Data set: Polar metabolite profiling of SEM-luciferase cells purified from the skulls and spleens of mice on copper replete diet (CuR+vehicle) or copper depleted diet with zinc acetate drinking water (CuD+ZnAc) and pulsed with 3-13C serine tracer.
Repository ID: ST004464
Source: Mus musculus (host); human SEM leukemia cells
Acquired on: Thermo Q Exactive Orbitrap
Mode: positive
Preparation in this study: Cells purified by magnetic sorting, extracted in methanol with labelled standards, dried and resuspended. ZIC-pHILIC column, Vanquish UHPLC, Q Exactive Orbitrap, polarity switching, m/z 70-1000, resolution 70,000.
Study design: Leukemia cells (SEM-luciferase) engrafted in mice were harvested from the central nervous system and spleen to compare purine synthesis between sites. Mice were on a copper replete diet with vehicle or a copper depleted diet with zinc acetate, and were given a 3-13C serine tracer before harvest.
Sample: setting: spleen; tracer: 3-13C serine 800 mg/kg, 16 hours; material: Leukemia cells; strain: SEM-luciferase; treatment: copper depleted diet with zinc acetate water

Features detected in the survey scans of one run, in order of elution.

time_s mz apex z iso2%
483 242.207 1.1e5 - -
484 230.023 5.3e5 - -
484 301.041 5.2e5 - -
484 285.049 3.9e5 - -
484 147.069 3.2e5 - -
484 577.380 1.8e5 - -
484 318.066 1.4e5 - -
484 650.434 1.4e5 - -
484 204.096 1.3e5 - -
484 123.080 1.2e5 - -
485 269.019 3.0e5 - -
485 543.942 2.7e5 - -
485 121.068 2.2e5 - -
485 258.047 2.1e5 - -
485 180.101 2.1e5 - -
485 396.092 1.9e5 - -
485 427.075 1.8e5 - -
485 299.061 1.7e5 - -
485 287.028 1.7e5 - -
485 303.057 1.7e5 - -
485 403.063 1.7e5 - -
485 420.297 1.6e5 - -
485 247.160 1.5e5 - -
485 614.450 1.5e5 - -
485 327.018 1.4e5 - -
485 438.070 1.2e5 - -
486 204.042 5.0e5 - -
486 110.027 4.1e5 - -
486 112.087 2.5e5 - -
486 207.046 2.3e5 - -
486 277.093 1.9e5 - -
486 164.055 1.8e5 - -
486 270.046 1.7e5 - -
486 409.067 1.5e5 - -
486 202.070 1.4e5 - -
486 73.790 1.4e5 - -
487 789.100 3.1e5 - -
487 163.977 3.0e5 - -
487 219.054 1.3e5 - -
488 449.025 5.0e5 - -
488 521.961 4.4e5 - -
488 147.082 3.5e5 - -
488 538.987 3.2e5 - -
488 248.070 2.8e5 - -
488 626.047 2.6e5 - -
488 189.030 2.4e5 - -
488 305.038 2.3e5 - -
488 333.093 2.1e5 - -
488 204.085 1.9e5 - -
488 130.054 1.8e5 - -
488 611.053 1.7e5 - -
488 324.022 1.6e5 - -
488 290.231 1.5e5 - -
490 322.063 4.2e5 - -
490 266.079 3.7e5 - -
490 149.080 2.8e5 - -
490 280.093 2.7e5 - -
490 185.055 2.4e5 - -
490 215.064 2.2e5 - -
490 319.063 2.1e5 - -
490 260.069 2.1e5 - -
490 338.081 2.0e5 - -
490 118.049 1.9e5 - -
490 400.007 1.8e5 - -
490 518.029 1.6e5 - -
490 324.009 1.6e5 - -
490 646.974 1.5e5 - -
490 310.299 1.5e5 - -
490 633.035 1.4e5 - -
490 535.055 1.4e5 - -
490 73.789 1.3e5 - -
490 357.065 1.2e5 - -
491 321.079 3.6e5 - -
491 409.055 2.2e5 - -
491 101.016 1.1e5 - -
492 126.028 3.2e5 - -
492 428.115 2.4e5 - -
492 306.070 2.1e5 - -
492 384.058 1.6e5 - -
493 148.073 4.1e5 - -
493 147.070 3.3e5 - -
493 399.011 3.3e5 - -
493 332.548 3.2e5 - -
493 476.041 2.6e5 - -
493 125.983 2.4e5 - -
493 366.048 2.2e5 - -
493 130.044 2.0e5 - -
493 323.047 1.9e5 - -
493 414.039 1.5e5 - -
493 295.102 1.2e5 - -
493 227.052 9.2e4 - -
494 486.042 4.2e5 - -
494 208.043 1.9e5 - -
494 249.054 1.8e5 - -
494 485.046 1.8e5 - -
494 302.043 1.2e5 - -
494 305.086 1.0e5 - -
495 229.114 4.8e5 - -
495 236.072 2.1e5 - -
495 553.028 2.1e5 - -
495 415.007 1.4e5 - -
495 758.052 1.3e5 - -
495 332.105 1.2e5 - -
497 111.007 3.2e5 - -
497 103.955 1.4e5 - -
497 97.028 1.2e5 - -
498 232.077 5.3e5 - -
498 250.050 3.9e5 - -
498 370.079 3.2e5 - -
498 333.032 2.0e5 - -
498 115.039 1.9e5 - -
498 350.055 1.7e5 - -
498 313.000 1.5e5 - -
498 190.118 1.4e5 - -
499 360.133 6.0e5 - -
499 337.060 4.3e5 - -
499 159.028 4.2e5 - -
499 377.010 3.9e5 - -
499 218.063 3.3e5 - -
499 337.017 2.2e5 - -
499 347.081 1.7e5 - -
499 279.062 1.6e5 - -
499 207.016 1.5e5 - -
499 325.099 1.5e5 - -
499 508.021 1.4e5 - -
499 752.483 1.4e5 - -
499 147.084 1.1e5 - -
499 274.095 1.1e5 - -
499 175.042 1.1e5 - -
500 473.090 4.4e5 - -
500 366.090 1.7e5 - -
501 113.023 5.2e5 - -
501 277.065 1.5e5 - -
502 321.065 3.6e5 - -
502 297.070 1.9e5 - -
502 216.047 1.7e5 - -
502 275.066 1.5e5 - -
502 553.965 1.2e5 - -
502 144.138 1.2e5 - -
502 188.055 1.1e5 - -
502 175.147 1.0e5 - -
502 110.071 9.6e4 - -
502 193.001 9.6e4 - -
503 386.073 3.9e5 - -
503 253.086 3.0e5 - -
503 200.024 2.6e5 - -
503 136.039 2.4e5 - -
503 143.081 1.5e5 - -
503 593.007 1.3e5 - -
503 255.201 1.0e5 - -
505 391.028 2.9e5 - -
505 418.939 2.8e5 - -
505 142.021 2.8e5 - -
505 413.984 2.7e5 - -
505 258.053 1.5e5 - -
505 323.131 1.5e5 - -
505 182.044 1.4e5 - -
505 240.043 1.4e5 - -
505 413.016 1.4e5 - -
505 156.149 1.3e5 - -
505 227.052 1.2e5 - -
506 430.039 2.1e5 - -
506 395.005 1.7e5 - -
506 391.067 1.5e5 - -
506 460.028 1.5e5 - -
507 255.011 4.3e5 - -
507 178.122 2.8e5 - -
507 245.071 2.5e5 - -
507 233.061 1.5e5 - -
507 363.075 1.3e5 - -
508 116.034 5.8e5 - -
508 743.056 3.3e5 - -
508 210.078 2.3e5 - -
508 393.063 2.1e5 - -
508 449.064 1.9e5 - -
508 219.054 1.2e5 - -
508 96.044 1.2e5 - -
508 74.023 1.1e5 - -
509 87.055 5.9e5 - -
509 397.995 4.3e5 - -
509 460.990 3.9e5 - -
509 340.071 2.6e5 - -
509 190.070 1.7e5 - -
509 742.061 1.4e5 - -
509 348.074 1.3e5 - -
509 152.016 1.2e5 - -
510 415.062 5.8e5 - -
510 239.062 5.1e5 - -
510 363.036 4.6e5 - -
510 345.026 4.5e5 - -
510 365.977 2.7e5 - -
510 326.094 2.3e5 - -
510 570.423 2.2e5 - -
510 230.061 1.8e5 - -
510 159.157 1.5e5 - -
510 157.060 1.4e5 - -
510 364.107 1.4e5 - -
510 787.572 1.3e5 - -
510 433.084 1.3e5 - -
510 264.064 1.2e5 - -
